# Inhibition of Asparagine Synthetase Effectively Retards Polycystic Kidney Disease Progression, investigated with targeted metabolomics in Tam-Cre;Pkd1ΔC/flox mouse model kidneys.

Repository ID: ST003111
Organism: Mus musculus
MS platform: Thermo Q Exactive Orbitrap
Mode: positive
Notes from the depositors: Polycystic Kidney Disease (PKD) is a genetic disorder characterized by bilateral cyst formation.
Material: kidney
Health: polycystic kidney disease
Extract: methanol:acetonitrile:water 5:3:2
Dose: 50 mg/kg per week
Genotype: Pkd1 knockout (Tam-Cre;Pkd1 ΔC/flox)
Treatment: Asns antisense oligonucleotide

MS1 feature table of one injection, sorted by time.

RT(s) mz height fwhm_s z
214 142.134 8.3e4 2 -
214 139.098 7.6e4 2 -
214 163.098 1.0e6 8 -
214 166.097 3.5e5 32 1
214 140.118 2.1e5 11 -
214 134.071 1.0e5 5 -
214 71.060 6.8e4 3 -
214 97.076 1.3e6 8 -
214 128.118 1.3e6 2 -
214 126.103 1.1e6 9 -
214 111.092 9.6e5 11 -
214 112.087 8.1e5 4 -
214 153.113 6.9e5 8 1
214 99.092 4.3e5 5 -
214 151.098 4.2e5 9 -
214 149.082 3.9e5 11 -
214 138.103 3.8e5 4 1
214 136.087 3.7e5 9 1
214 167.129 3.7e5 9 1
214 155.129 3.0e5 9 -
214 109.076 2.5e5 2 -
214 177.113 2.3e5 9 -
214 167.093 2.2e5 21 -
214 192.124 2.0e5 9 -
214 194.140 1.9e5 9 -
214 169.145 1.9e5 3 -
214 152.118 1.8e5 9 -
214 179.129 1.7e5 7 -
214 154.134 1.5e5 7 -
214 175.098 1.5e5 4 -
214 137.082 1.5e5 4 -
214 181.145 1.4e5 7 -
214 114.103 1.4e5 2 -
214 706.496 1.3e5 10 1
214 154.097 1.1e5 5 -
214 180.124 1.1e5 9 -
214 206.140 1.1e5 9 -
214 204.124 1.1e5 4 -
214 196.156 9.0e4 3 -
214 193.145 7.7e4 2 -
214 235.167 6.7e4 6 -
215 685.436 2.7e5 9 -
215 776.232 8.5e4 4 1
215 163.098 8.1e5 4 -
216 370.355 5.6e5 9 -
216 110.522 1.3e5 6 -
216 208.156 9.9e4 9 -
219 140.082 1.5e6 3 -
219 358.277 1.4e5 4 1
219 110.071 1.3e6 7 1
219 163.098 1.2e6 4 -
219 122.071 6.4e5 11 -
219 70.065 3.1e5 2 -
219 175.098 2.1e5 4 -
219 82.053 1.9e5 11 -
219 125.107 1.9e5 5 -
219 200.093 1.8e5 9 -
219 135.079 1.6e5 9 -
219 188.093 1.4e5 4 -
219 152.082 1.3e5 9 -
219 165.077 1.0e5 5 -
219 84.056 8.3e4 9 -
219 129.122 8.2e4 6 -
220 101.035 5.2e5 4 -
220 371.358 8.9e4 9 -
221 162.090 7.5e4 12 -
221 110.071 1.3e6 3 -
221 98.071 3.5e5 4 -
221 110.522 9.3e4 2 -
223 149.023 7.1e4 2 -
223 391.284 1.2e6 3 1
223 413.266 8.0e5 3 1
223 429.240 7.9e4 4 -
223 803.543 7.6e4 3 -
224 163.098 1.1e6 3 1
224 153.113 8.0e5 2 -
224 179.093 5.5e5 3 1
224 202.109 2.7e5 24 -
224 101.108 2.2e5 2 -
224 178.109 1.8e5 2 -
224 190.109 1.8e5 3 -
224 181.145 1.6e5 2 -
224 174.090 1.5e5 3 -
224 110.522 1.1e5 1 -
224 197.103 1.0e5 3 -
224 165.077 1.0e5 3 -
224 176.093 9.6e4 3 -
224 164.118 9.6e4 2 -
224 166.134 9.2e4 2 -
224 139.123 7.3e4 2 -
224 159.067 7.3e4 18 -
224 111.020 5.2e5 23 -
224 371.316 1.4e5 3 -
225 110.071 1.6e6 2 -
225 90.977 1.2e6 1 -
225 101.071 1.1e6 4 1
225 115.050 2.3e5 8 -
225 217.105 2.1e5 5 -
225 299.110 1.6e5 8 -
225 425.215 9.1e5 3 1
